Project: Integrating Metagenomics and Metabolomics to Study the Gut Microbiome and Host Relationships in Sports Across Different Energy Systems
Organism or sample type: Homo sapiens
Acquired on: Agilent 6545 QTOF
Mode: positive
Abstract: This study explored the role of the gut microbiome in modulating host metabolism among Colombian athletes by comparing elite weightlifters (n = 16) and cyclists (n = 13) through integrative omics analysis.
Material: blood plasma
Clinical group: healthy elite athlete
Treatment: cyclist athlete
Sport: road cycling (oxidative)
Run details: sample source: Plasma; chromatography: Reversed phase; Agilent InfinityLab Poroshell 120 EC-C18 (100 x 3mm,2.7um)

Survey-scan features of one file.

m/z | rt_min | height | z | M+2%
883.855 | 8.50 | 3.2e3 | - | -
988.062 | 8.50 | 2.5e3 | - | -
72.947 | 8.50 | 1.9e3 | - | -
889.353 | 8.50 | 1.4e3 | - | -
102.013 | 8.50 | 1.3e3 | - | -
981.503 | 8.51 | 7.5e3 | 3 | -
981.949 | 8.51 | 6.5e3 | - | -
982.061 | 8.51 | 6.2e3 | - | -
981.393 | 8.51 | 3.4e3 | - | -
883.757 | 8.51 | 3.0e3 | - | -
883.557 | 8.51 | 2.7e3 | 2 | -
1079.178 | 8.51 | 2.7e3 | 2 | -
959.497 | 8.51 | 2.2e3 | 3 | -
883.457 | 8.51 | 2.0e3 | - | -
889.155 | 8.51 | 1.5e3 | - | -
959.716 | 8.51 | 1.5e3 | - | -
982.116 | 8.51 | 1.5e3 | - | -
981.616 | 8.53 | 8.1e3 | - | -
342.265 | 8.53 | 6.6e3 | - | -
365.278 | 8.53 | 3.5e3 | - | -
1079.303 | 8.53 | 3.0e3 | - | -
1079.553 | 8.53 | 3.0e3 | - | -
1079.429 | 8.53 | 3.0e3 | - | -
981.282 | 8.53 | 2.0e3 | - | -
1063.293 | 8.53 | 2.0e3 | - | -
883.356 | 8.53 | 1.7e3 | - | -
959.941 | 8.53 | 1.6e3 | - | -
1002.508 | 8.53 | 1.4e3 | - | -
1078.924 | 8.53 | 1.3e3 | 1 | -
986.225 | 8.55 | 4.1e3 | 2 | -
988.390 | 8.55 | 1.9e3 | - | -
301.285 | 8.55 | 1.8e3 | - | -
1063.669 | 8.55 | 1.5e3 | - | -
102.947 | 8.55 | 1.4e3 | - | -
887.554 | 8.56 | 4.8e3 | - | -
986.335 | 8.56 | 3.7e3 | 2 | -
986.450 | 8.56 | 2.8e3 | 2 | -
1063.418 | 8.56 | 2.7e3 | - | -
986.672 | 8.56 | 2.1e3 | - | -
1096.059 | 8.56 | 1.9e3 | - | -
988.284 | 8.56 | 1.8e3 | 3 | -
888.154 | 8.56 | 1.6e3 | - | -
991.936 | 8.56 | 1.5e3 | 3 | -
992.050 | 8.56 | 1.3e3 | - | -
887.654 | 8.58 | 5.7e3 | - | -
1093.365 | 8.58 | 5.0e3 | - | -
887.452 | 8.58 | 5.0e3 | 2 | -
1093.242 | 8.58 | 4.6e3 | 2 | -
887.756 | 8.58 | 4.2e3 | - | -
1080.423 | 8.58 | 3.3e3 | - | -
1093.854 | 8.58 | 3.2e3 | - | -
887.353 | 8.58 | 3.0e3 | 2 | -
874.947 | 8.58 | 2.8e3 | - | -
1057.411 | 8.58 | 2.6e3 | - | -
984.276 | 8.58 | 2.3e3 | - | -
888.055 | 8.58 | 2.0e3 | - | -
960.491 | 8.58 | 1.8e3 | - | -
875.050 | 8.58 | 1.6e3 | - | -
875.249 | 8.58 | 1.5e3 | - | -
972.163 | 8.60 | 8.9e3 | - | -
971.608 | 8.60 | 7.3e3 | 3 | -
980.333 | 8.60 | 5.6e3 | - | -
1089.561 | 8.60 | 4.7e3 | - | -
1089.435 | 8.60 | 4.7e3 | - | -
1080.678 | 8.60 | 4.6e3 | - | -
1093.108 | 8.60 | 4.2e3 | 1 | -
874.849 | 8.60 | 2.9e3 | - | -
982.719 | 8.60 | 2.5e3 | - | -
968.834 | 8.60 | 2.4e3 | - | -
1095.801 | 8.60 | 2.4e3 | 2 | -
874.651 | 8.60 | 2.3e3 | 2 | -
1095.933 | 8.60 | 2.3e3 | 2 | -
1081.052 | 8.60 | 2.3e3 | - | -
985.493 | 8.60 | 2.2e3 | - | -
944.468 | 8.60 | 2.0e3 | - | -
1080.183 | 8.60 | 1.9e3 | - | -
960.714 | 8.60 | 1.9e3 | - | -
988.720 | 8.60 | 1.7e3 | - | -
1084.306 | 8.60 | 1.3e3 | - | -
416.214 | 8.61 | 7.0e3 | 1 | -
881.654 | 8.61 | 6.9e3 | 1 | -
1089.180 | 8.61 | 5.7e3 | - | -
702.341 | 8.61 | 4.2e3 | 1 | -
1014.645 | 8.61 | 3.8e3 | - | -
968.500 | 8.61 | 3.8e3 | - | -
1080.549 | 8.61 | 3.7e3 | - | -
1080.302 | 8.61 | 3.2e3 | 2 | -
982.389 | 8.61 | 3.1e3 | 1 | 90
983.830 | 8.61 | 2.9e3 | - | -
1096.173 | 8.61 | 2.8e3 | - | -
887.249 | 8.61 | 1.8e3 | - | -
1099.676 | 8.61 | 1.8e3 | - | -
977.715 | 8.61 | 1.7e3 | 3 | -
1057.288 | 8.61 | 1.7e3 | - | -
147.077 | 8.61 | 1.5e3 | - | -
1099.426 | 8.61 | 1.5e3 | - | -
1021.772 | 8.61 | 1.4e3 | - | -
574.284 | 8.61 | 1.4e3 | - | -
887.148 | 8.61 | 1.4e3 | - | -
1092.871 | 8.61 | 1.4e3 | - | -
801.867 | 8.61 | 1.4e3 | - | -
1089.480 | 8.61 | 1.3e3 | - | -
869.048 | 8.63 | 8.2e3 | - | -
985.720 | 8.63 | 7.6e3 | - | -
869.147 | 8.63 | 7.4e3 | - | -
965.770 | 8.63 | 6.5e3 | 2 | -
881.552 | 8.63 | 4.4e3 | 1 | -
882.455 | 8.63 | 4.3e3 | - | -
982.279 | 8.63 | 4.0e3 | - | -
979.277 | 8.63 | 3.6e3 | - | -
1080.924 | 8.63 | 3.4e3 | - | -
982.503 | 8.63 | 3.2e3 | - | -
1000.735 | 8.63 | 3.1e3 | - | -
1050.288 | 8.63 | 3.0e3 | - | -
971.379 | 8.63 | 2.8e3 | 2 | -
968.047 | 8.63 | 2.7e3 | 3 | -
87.924 | 8.63 | 2.6e3 | - | -
984.131 | 8.63 | 2.5e3 | 2 | -
1021.529 | 8.63 | 2.3e3 | - | -
1083.926 | 8.63 | 2.3e3 | - | -
963.493 | 8.63 | 2.3e3 | - | -
1083.802 | 8.63 | 2.3e3 | - | -
985.380 | 8.63 | 2.2e3 | - | -
882.206 | 8.63 | 2.2e3 | - | -
248.124 | 8.63 | 2.2e3 | - | -
815.425 | 8.63 | 2.1e3 | - | -
965.049 | 8.63 | 2.1e3 | - | -
643.792 | 8.63 | 2.1e3 | - | -
1089.839 | 8.63 | 2.0e3 | - | -
1095.918 | 8.63 | 1.9e3 | 2 | -
983.939 | 8.63 | 1.9e3 | - | -
984.004 | 8.63 | 1.8e3 | 2 | -
1049.901 | 8.63 | 1.8e3 | 1 | -
1070.919 | 8.63 | 1.7e3 | - | -
963.830 | 8.63 | 1.7e3 | - | -
1000.132 | 8.63 | 1.6e3 | - | -
1047.912 | 8.63 | 1.6e3 | - | -
1021.398 | 8.63 | 1.5e3 | - | -
977.610 | 8.63 | 1.5e3 | 3 | -
120.081 | 8.63 | 1.4e3 | - | -
816.416 | 8.63 | 1.4e3 | - | -
1066.261 | 8.63 | 1.3e3 | - | -
1050.791 | 8.63 | 1.3e3 | - | -
965.161 | 8.65 | 8.4e3 | 2 | -
1092.802 | 8.65 | 8.2e3 | - | -
869.247 | 8.65 | 7.9e3 | - | -
868.946 | 8.65 | 6.2e3 | 2 | -
1085.552 | 8.65 | 5.6e3 | - | -
1092.671 | 8.65 | 5.4e3 | - | -
1000.395 | 8.65 | 5.1e3 | - | -
971.493 | 8.65 | 4.7e3 | 2 | -
1050.409 | 8.65 | 4.1e3 | - | -
471.270 | 8.65 | 3.9e3 | - | -
868.845 | 8.65 | 3.7e3 | 2 | -
1092.544 | 8.65 | 3.4e3 | - | -
971.746 | 8.65 | 3.3e3 | - | -
1089.691 | 8.65 | 3.2e3 | - | -
1050.033 | 8.65 | 2.9e3 | 2 | -
984.261 | 8.65 | 2.8e3 | - | -
1000.171 | 8.65 | 2.6e3 | 3 | -
968.272 | 8.65 | 2.6e3 | 3 | -
982.603 | 8.65 | 2.6e3 | - | -
1083.548 | 8.65 | 2.5e3 | 2 | -
1014.388 | 8.65 | 2.3e3 | - | -
960.830 | 8.65 | 2.2e3 | - | -
984.052 | 8.65 | 2.0e3 | 3 | -
966.331 | 8.65 | 2.0e3 | - | -
1095.547 | 8.65 | 1.9e3 | 2 | -
1021.646 | 8.65 | 1.9e3 | - | -
801.961 | 8.65 | 1.9e3 | - | -
1000.766 | 8.65 | 1.8e3 | - | -
1014.267 | 8.65 | 1.8e3 | 2 | -
868.747 | 8.65 | 1.7e3 | - | -
967.271 | 8.65 | 1.7e3 | - | -
1083.676 | 8.65 | 1.7e3 | 2 | -
960.602 | 8.65 | 1.7e3 | - | -
1090.926 | 8.65 | 1.6e3 | - | -
1048.028 | 8.65 | 1.6e3 | - | -
984.168 | 8.65 | 1.5e3 | 3 | -
1090.800 | 8.65 | 1.5e3 | 2 | -
884.253 | 8.65 | 1.3e3 | - | -
884.450 | 8.65 | 1.3e3 | - | -
874.540 | 8.65 | 1.3e3 | - | -
1089.055 | 8.66 | 4.3e3 | - | -
585.270 | 8.66 | 4.2e3 | - | -
1050.161 | 8.66 | 3.5e3 | 2 | -
1000.281 | 8.66 | 3.5e3 | 3 | -
1088.798 | 8.66 | 3.2e3 | 2 | -
869.549 | 8.66 | 3.1e3 | - | -
288.155 | 8.66 | 3.1e3 | - | -
1092.419 | 8.66 | 3.1e3 | - | -
1014.398 | 8.66 | 2.5e3 | - | -
1088.675 | 8.66 | 2.1e3 | - | -
963.718 | 8.66 | 1.7e3 | - | -
1090.676 | 8.66 | 1.5e3 | 2 | -
1066.115 | 8.66 | 1.5e3 | - | -
859.241 | 8.66 | 1.4e3 | - | -
969.937 | 8.66 | 1.3e3 | - | -
869.103 | 8.66 | 1.3e3 | - | -
1080.041 | 8.66 | 1.3e3 | - | -
81.938 | 8.68 | 5.6e3 | - | -
965.550 | 8.68 | 5.4e3 | 3 | -
954.602 | 8.68 | 4.1e3 | - | -
1088.926 | 8.68 | 4.0e3 | - | -
965.998 | 8.68 | 3.8e3 | - | -
1073.048 | 8.68 | 3.6e3 | - | -
1014.521 | 8.68 | 3.6e3 | - | -
980.444 | 8.68 | 2.5e3 | - | -
954.933 | 8.68 | 2.4e3 | - | -
968.161 | 8.68 | 2.1e3 | - | -
869.649 | 8.68 | 1.9e3 | - | -
967.387 | 8.68 | 1.8e3 | - | -
869.750 | 8.68 | 1.6e3 | - | -
874.742 | 8.68 | 1.4e3 | - | -
982.840 | 8.68 | 1.3e3 | - | -
1073.925 | 8.70 | 9.0e3 | - | -
1073.173 | 8.70 | 6.8e3 | 2 | -
954.267 | 8.70 | 5.9e3 | - | -
954.379 | 8.70 | 5.6e3 | - | -
954.156 | 8.70 | 5.2e3 | 3 | -
106.086 | 8.70 | 3.8e3 | - | -
994.283 | 8.70 | 2.0e3 | - | -
538.351 | 8.70 | 2.0e3 | - | -
1096.804 | 8.70 | 1.6e3 | - | -
1099.556 | 8.70 | 1.3e3 | - | -
373.274 | 8.71 | 9.0e3 | - | -
1086.485 | 8.71 | 8.7e3 | - | -
431.277 | 8.71 | 6.8e3 | - | -
1073.726 | 8.71 | 2.3e3 | 3 | -
113.963 | 8.71 | 2.0e3 | - | -
994.393 | 8.71 | 1.4e3 | - | -
342.265 | 8.73 | 8.4e3 | - | -
1086.735 | 8.73 | 4.9e3 | - | -
1074.174 | 8.73 | 3.2e3 | - | -
954.713 | 8.73 | 2.4e3 | - | -
858.745 | 8.73 | 1.3e3 | - | -
1086.610 | 8.74 | 5.7e3 | - | -
1096.556 | 8.74 | 2.5e3 | 2 | -
1088.430 | 8.74 | 2.2e3 | - | -
1096.683 | 8.74 | 1.6e3 | 2 | -
158.154 | 8.74 | 1.5e3 | - | -
1094.678 | 8.74 | 1.4e3 | - | -
236.238 | 8.76 | 3.7e3 | - | -
994.171 | 8.76 | 2.1e3 | - | -
972.713 | 8.76 | 1.6e3 | - | -
966.835 | 8.78 | 7.8e3 | - | -
1087.740 | 8.78 | 4.8e3 | 3 | -
1094.304 | 8.78 | 2.6e3 | - | -
1089.805 | 8.78 | 2.5e3 | 2 | -
1089.421 | 8.78 | 2.5e3 | 2 | -
967.171 | 8.78 | 2.4e3 | - | -
85.944 | 8.78 | 1.9e3 | - | -
1094.553 | 8.78 | 1.8e3 | - | -
1096.815 | 8.78 | 1.5e3 | - | -
972.828 | 8.78 | 1.4e3 | - | -
1096.941 | 8.78 | 1.3e3 | - | -
1093.244 | 8.78 | 1.3e3 | - | -
1087.369 | 8.79 | 7.7e3 | - | -
966.389 | 8.79 | 6.8e3 | 3 | -
93.034 | 8.79 | 3.4e3 | - | -
1094.173 | 8.79 | 2.9e3 | - | -
1094.427 | 8.79 | 2.9e3 | - | -
1074.299 | 8.79 | 2.4e3 | - | -
1091.921 | 8.79 | 1.8e3 | - | -
967.001 | 8.79 | 1.4e3 | - | -
1071.807 | 8.81 | 8.7e3 | - | -
1087.619 | 8.81 | 6.5e3 | - | -
966.947 | 8.81 | 5.8e3 | - | -
1070.803 | 8.81 | 5.7e3 | - | -
952.383 | 8.81 | 4.6e3 | - | -
952.161 | 8.81 | 3.7e3 | - | -
1071.243 | 8.81 | 3.6e3 | 2 | -
121.040 | 8.81 | 3.1e3 | - | -
952.495 | 8.81 | 3.0e3 | 3 | -
1071.863 | 8.81 | 2.3e3 | - | -
1090.058 | 8.81 | 2.2e3 | 2 | -
1078.041 | 8.81 | 2.2e3 | - | -
967.278 | 8.81 | 2.0e3 | - | -
1090.184 | 8.81 | 1.9e3 | - | -
966.555 | 8.81 | 1.4e3 | 3 | -
1091.678 | 8.81 | 1.3e3 | 2 | -
1077.918 | 8.81 | 1.3e3 | - | -
1087.938 | 8.83 | 8.9e3 | - | -
952.270 | 8.83 | 4.6e3 | - | -
1071.364 | 8.83 | 4.0e3 | - | -
952.607 | 8.83 | 3.4e3 | - | -
1094.048 | 8.83 | 3.0e3 | - | -
1077.790 | 8.83 | 1.9e3 | - | -
952.940 | 8.83 | 1.5e3 | - | -
968.948 | 8.83 | 1.3e3 | - | -
1058.675 | 8.84 | 3.6e3 | - | -
952.716 | 8.84 | 3.3e3 | - | -
109.101 | 8.84 | 1.7e3 | - | -
1058.292 | 8.84 | 1.5e3 | 1 | -
71.929 | 8.86 | 4.8e3 | - | -
1058.799 | 8.86 | 3.4e3 | - | -
1058.423 | 8.86 | 3.2e3 | 2 | -
1059.174 | 8.86 | 1.6e3 | - | -
189.164 | 8.86 | 1.5e3 | - | -
121.101 | 8.86 | 1.4e3 | - | -
488.277 | 8.88 | 7.6e3 | 1 | -
342.264 | 8.88 | 7.1e3 | - | -
339.268 | 8.88 | 5.8e3 | - | -
450.322 | 8.88 | 5.6e3 | - | -
504.239 | 8.88 | 2.8e3 | - | -
1058.547 | 8.88 | 2.6e3 | 2 | -
175.148 | 8.88 | 1.7e3 | - | -
1078.294 | 8.88 | 1.6e3 | - | -
1082.684 | 8.88 | 1.6e3 | - | -
105.070 | 8.88 | 1.5e3 | - | -
1070.675 | 8.89 | 1.7e3 | - | -
1058.299 | 8.89 | 1.4e3 | - | -
270.280 | 8.91 | 4.3e3 | - | -
1083.063 | 8.93 | 2.6e3 | - | -
332.298 | 8.93 | 2.0e3 | - | -
72.946 | 8.93 | 1.8e3 | - | -
1066.680 | 8.93 | 1.5e3 | 1 | -
1082.941 | 8.94 | 3.6e3 | - | -
235.005 | 8.94 | 3.5e3 | - | -
107.049 | 8.94 | 3.1e3 | - | -
1082.814 | 8.94 | 1.8e3 | 1 | -
204.994 | 8.94 | 1.3e3 | - | -
288.254 | 8.96 | 3.4e3 | - | -
1066.929 | 8.96 | 2.7e3 | - | -
209.154 | 8.96 | 2.1e3 | - | -
1083.565 | 8.96 | 1.5e3 | - | -
122.054 | 8.96 | 1.5e3 | - | -
1067.057 | 8.98 | 3.3e3 | - | -
1067.181 | 8.98 | 3.1e3 | - | -
512.335 | 8.98 | 3.0e3 | - | -
1083.190 | 8.98 | 2.8e3 | - | -
1066.803 | 8.98 | 2.5e3 | 2 | -
263.081 | 8.98 | 1.4e3 | - | -
102.091 | 8.98 | 1.3e3 | - | -
1083.314 | 8.99 | 2.6e3 | - | -
1067.430 | 8.99 | 1.6e3 | - | -
272.259 | 9.01 | 2.3e3 | - | -
242.284 | 9.03 | 1.5e3 | - | -
214.254 | 9.04 | 4.3e3 | 1 | -
412.306 | 9.06 | 2.2e3 | - | -
106.942 | 9.06 | 1.4e3 | - | -
209.060 | 9.07 | 8.5e3 | 1 | -
153.070 | 9.07 | 1.4e3 | - | -
224.128 | 9.11 | 3.6e3 | - | -
286.275 | 9.11 | 3.0e3 | 1 | -
339.268 | 9.11 | 2.5e3 | - | -
472.304 | 9.12 | 4.0e3 | - | -
222.113 | 9.12 | 1.3e3 | - | -
77.941 | 9.14 | 2.0e3 | - | -
616.178 | 9.14 | 1.8e3 | - | -
356.280 | 9.16 | 3.1e3 | - | -
268.264 | 9.16 | 2.4e3 | - | -
106.087 | 9.17 | 5.6e3 | - | -
332.298 | 9.17 | 2.2e3 | - | -
116.973 | 9.17 | 1.4e3 | - | -
289.326 | 9.19 | 6.8e3 | - | -
388.306 | 9.19 | 2.8e3 | - | -
77.039 | 9.21 | 1.7e3 | - | -
389.269 | 9.22 | 2.4e3 | - | -
360.231 | 9.22 | 1.9e3 | - | -
378.241 | 9.24 | 5.6e3 | 1 | -
251.128 | 9.24 | 2.9e3 | - | -
153.055 | 9.24 | 2.4e3 | - | -
135.044 | 9.26 | 4.4e3 | 1 | -
255.123 | 9.26 | 4.2e3 | - | -
333.168 | 9.26 | 2.3e3 | - | -
237.113 | 9.27 | 3.6e3 | - | -
311.186 | 9.27 | 3.2e3 | - | -
304.286 | 9.29 | 6.5e3 | 1 | -
102.947 | 9.29 | 1.5e3 | - | -
121.072 | 9.29 | 1.4e3 | - | -
316.285 | 9.31 | 2.0e3 | - | -
122.054 | 9.31 | 1.3e3 | - | -
174.992 | 9.32 | 1.6e3 | - | -
466.293 | 9.34 | 4.8e3 | - | -
540.366 | 9.34 | 3.6e3 | 1 | -
128.951 | 9.34 | 1.6e3 | - | -
316.249 | 9.36 | 5.0e3 | - | -
89.940 | 9.36 | 3.2e3 | - | -
1024.420 | 9.37 | 4.1e3 | - | -
85.944 | 9.37 | 1.4e3 | - | -
1088.441 | 9.39 | 5.2e3 | - | -
1090.436 | 9.39 | 4.1e3 | - | -
966.340 | 9.39 | 3.2e3 | 3 | -
1024.359 | 9.39 | 3.1e3 | 1 | -
1090.377 | 9.39 | 2.5e3 | - | -
1086.747 | 9.39 | 2.4e3 | - | -
915.579 | 9.39 | 2.2e3 | - | -
1016.936 | 9.39 | 2.2e3 | - | -
1087.626 | 9.40 | 8.1e3 | 1 | -
966.617 | 9.40 | 7.6e3 | - | -
1023.591 | 9.40 | 7.6e3 | 1 | -
1016.058 | 9.40 | 7.0e3 | 1 | -
1087.692 | 9.40 | 5.7e3 | 2 | -
966.449 | 9.40 | 5.3e3 | - | -
1023.652 | 9.40 | 5.1e3 | 1 | -
1016.118 | 9.40 | 4.5e3 | - | -
416.215 | 9.40 | 4.5e3 | - | -
1086.813 | 9.40 | 4.4e3 | 1 | 53
1023.702 | 9.40 | 4.3e3 | 1 | -
